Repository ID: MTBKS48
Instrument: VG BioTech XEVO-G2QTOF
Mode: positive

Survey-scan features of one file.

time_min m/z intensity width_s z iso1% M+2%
12.88 284.914 6.6e2 1 1 23 -
12.88 280.916 3.9e2 2 - - -
12.89 313.820 4.5e2 1 - - -
12.89 199.975 3.3e2 1 - - -
12.89 341.814 5.7e2 1 - - -
12.89 256.912 5.3e2 1 - - -
12.89 286.888 4.7e2 1 - - -
12.89 341.810 6.7e2 3 1 26 -
12.89 249.916 5.5e2 1 - - -
12.89 242.890 4.8e2 0 - - -
12.89 178.993 3.8e2 1 - - -
12.89 259.890 3.5e2 2 - - -
12.89 223.989 7.8e2 4 - - -
12.89 312.806 3.2e2 1 - - -
12.90 199.982 4.7e2 1 - - -
12.90 253.902 4.1e2 1 - - -
12.90 256.917 6.3e2 1 - - -
12.90 212.883 3.3e2 1 - - -
12.90 156.968 4.0e2 1 - - -
12.91 256.890 3.5e2 1 - - -
12.91 96.963 3.9e2 1 - - -
12.91 243.888 3.7e2 1 - - -
12.91 242.885 6.3e2 1 - - -
12.91 137.965 3.5e2 1 - - -
12.91 239.894 3.2e2 1 - - -
12.91 89.507 7.5e2 1 - - -
12.91 255.917 5.2e2 1 - - -
12.91 137.986 4.6e2 2 - - -
12.91 165.978 3.9e2 1 - - -
12.92 165.984 7.7e2 2 - - -
12.92 182.960 6.2e2 1 - - -
12.92 156.990 3.4e2 3 - - -
12.92 141.984 6.4e2 1 - - -
12.92 274.859 5.2e2 1 - - -
12.92 89.512 3.9e2 1 - - -
12.92 259.893 3.2e2 1 - - -
12.93 166.988 3.2e2 0 - - -
12.93 138.997 3.3e2 1 - - -
12.93 153.011 7.6e2 7 - - -
12.93 110.522 3.8e2 1 - - -
12.93 126.969 3.7e2 1 - - -
12.94 128.972 4.0e2 0 - - -
12.94 184.986 6.2e2 4 - - -
12.94 182.963 5.0e2 1 - - -
12.94 156.966 5.8e2 2 - - -
12.94 139.987 6.1e2 3 - - -
12.94 138.994 4.3e2 1 - - -
12.94 213.887 3.4e2 1 - - -
12.95 223.993 3.8e2 1 - - -
12.95 184.962 3.6e2 1 - - -
12.95 169.997 3.3e2 1 - - -
12.95 172.957 3.3e2 1 - - -
12.95 137.987 6.3e2 5 - - -
12.95 147.971 4.3e2 3 - - -
12.95 165.981 3.9e2 1 - - -
12.95 168.002 3.7e2 1 - - -
12.96 183.987 4.8e2 1 - - -
12.96 137.991 5.6e2 1 - - -
12.96 141.981 4.4e2 1 - - -
12.97 170.984 3.1e2 3 - - -
12.97 159.969 4.8e2 1 - - -
12.97 184.959 3.9e2 3 - - -
12.97 110.522 4.6e2 2 - - -
12.97 156.968 7.1e2 4 - - -
12.97 172.959 4.2e2 1 - - -
12.98 142.963 4.0e2 3 - - -
12.98 183.993 3.6e2 4 - - -
12.98 126.972 3.8e2 3 - - -
12.98 147.974 3.6e2 3 - - -
12.98 112.958 3.2e2 2 - - -
13.00 258.888 8.3e2 2 - - -
13.00 276.894 3.5e2 3 - - -
13.00 96.961 8.8e2 10 - - -
13.01 304.890 3.3e2 1 - - -
13.01 111.984 9.2e2 8 - - -
13.01 112.020 3.3e2 1 - - -
13.01 453.787 5.8e2 3 - - -
13.01 147.970 5.4e2 3 - - -
13.01 137.989 5.3e2 1 - - -
13.01 187.957 3.8e2 8 - - -
13.01 128.971 3.9e2 3 - - -
13.01 155.993 3.5e2 5 - - -
13.01 168.000 3.2e2 3 - - -
13.02 145.930 5.3e2 4 - - -
13.02 303.885 7.6e2 2 1 26 -
13.02 258.885 8.2e2 3 - - -
13.02 275.886 4.2e2 5 - - -
13.03 114.970 3.4e2 1 - - -
13.03 303.880 4.8e2 2 - - -
13.03 127.966 3.3e2 2 - - -
13.03 97.971 3.9e2 1 - - -
13.03 170.980 3.2e2 3 - - -
13.04 241.880 3.4e2 2 - - -
13.04 156.966 8.0e2 5 - - -
13.04 89.509 5.6e2 2 - - -
13.05 139.988 3.2e2 1 - - -
13.05 159.964 6.7e2 3 - - -
13.05 183.985 4.4e2 3 - - -
13.05 184.960 4.2e2 1 - - -
13.05 275.893 3.7e2 2 - - -
13.06 258.890 7.2e2 2 - - -
13.06 145.929 4.7e2 1 - - -
13.06 141.983 4.2e2 3 - - -
13.06 453.777 3.6e2 2 1 38 -
13.06 287.887 3.4e2 1 - - -
13.07 137.990 4.0e2 1 - - -
13.07 183.990 3.9e2 2 - - -
13.07 187.957 3.7e2 1 - - -
13.07 303.885 4.7e2 1 - - -
13.07 139.965 3.3e2 1 - - -
13.07 142.960 4.1e2 1 - - -
13.08 137.986 5.2e2 1 - - -
13.08 89.507 7.8e2 1 1 10 -
13.08 145.932 6.0e2 1 - - -
13.08 303.887 3.9e2 1 - - -
13.08 182.962 3.8e2 1 - - -
13.09 159.969 4.4e2 1 - - -
13.09 142.963 3.9e2 1 - - -
13.09 110.523 3.4e2 1 - - -
13.09 112.955 4.0e2 1 - - -
13.09 114.970 3.2e2 3 - - -
13.10 139.962 3.6e2 2 - - -
13.10 183.989 5.3e2 2 - - -
13.10 139.965 5.9e2 2 - - -
13.10 184.963 4.0e2 2 - - -
13.11 303.883 5.2e2 3 - - -
13.11 112.958 3.4e2 1 - - -
13.11 153.013 4.8e2 1 - - -
13.11 147.968 4.3e2 1 - - -
13.11 180.990 4.3e2 9 - - -
13.11 453.787 5.3e2 3 - - -
13.11 137.986 3.5e2 1 - - -
13.11 199.993 5.3e2 1 - - -
13.12 276.896 3.5e2 3 - - -
13.12 187.959 3.5e2 1 - - -
13.13 145.932 3.8e2 2 - - -
13.13 287.883 3.5e2 1 - - -
13.14 159.965 8.1e2 3 1 9 -
13.14 172.955 3.6e2 1 1 22 -
13.14 258.889 8.0e2 1 - - -
13.14 153.013 3.6e2 1 - - -
13.14 180.988 3.9e2 1 - - -
13.14 195.995 3.9e2 1 - - -
13.14 89.507 7.0e2 1 - - -
13.15 303.887 4.2e2 1 - - -
13.15 287.888 3.2e2 1 - - -
13.16 97.969 7.5e2 2 1 6 -
13.16 126.972 3.2e2 1 - - -
13.16 199.988 7.9e2 3 1 21 -
13.16 184.986 5.3e2 2 - - -
13.16 275.889 3.5e2 1 - - -
13.17 156.967 7.3e2 5 - - -
13.17 183.987 4.1e2 2 - - -
13.17 145.929 5.6e2 4 - - -
13.18 111.018 3.6e2 1 - - -
13.18 142.961 4.8e2 2 - - -
13.18 184.959 3.1e2 3 - - -
13.19 159.965 5.8e2 3 - - -
13.19 186.982 3.2e2 1 - - -
13.19 258.885 6.5e2 2 - - -
13.19 183.984 3.4e2 1 - - -
13.19 156.963 3.8e2 1 - - -
13.20 184.989 5.0e2 1 - - -
13.20 172.957 3.5e2 1 - - -
13.20 111.021 4.6e2 4 - - -
13.21 159.960 6.6e2 1 - - -
13.21 129.953 3.5e2 1 - - -
13.21 143.959 3.7e2 1 - - -
13.21 183.986 3.4e2 1 - - -
13.22 258.888 6.5e2 1 - - -
13.22 142.962 3.2e2 1 - - -
13.23 184.986 5.8e2 1 - - -
13.23 154.967 3.2e2 1 - - -
13.23 126.972 3.2e2 2 - - -
13.23 183.986 3.9e2 2 - - -
13.23 163.941 3.8e2 1 - - -
13.23 156.969 3.7e2 1 - - -
13.23 303.883 3.7e2 2 1 31 -
13.24 258.883 5.5e2 1 - - -
13.24 159.965 6.4e2 1 - - -
13.25 184.985 6.6e2 4 - - -
13.25 139.967 3.4e2 1 - - -
13.25 182.963 3.3e2 1 - - -
13.26 142.961 4.7e2 1 - - -
13.26 187.963 3.4e2 0 - - -
13.26 111.021 4.0e2 1 - - -
13.26 195.995 3.4e2 1 - - -
13.26 258.887 6.4e2 1 - - -
13.26 156.966 5.3e2 4 - - -
13.26 184.960 4.4e2 1 - - -
13.27 199.987 5.3e2 1 - - -
13.27 172.956 3.4e2 3 - - -
13.27 163.940 4.5e2 1 - - -
13.28 142.959 3.3e2 1 - - -
13.28 110.021 4.4e2 1 - - -
13.29 139.964 4.4e2 4 - - -
13.29 159.970 3.8e2 1 - - -
13.30 171.992 7.9e2 4 - - -
13.30 258.885 6.2e2 4 - - -
13.30 159.964 5.1e2 1 - - -
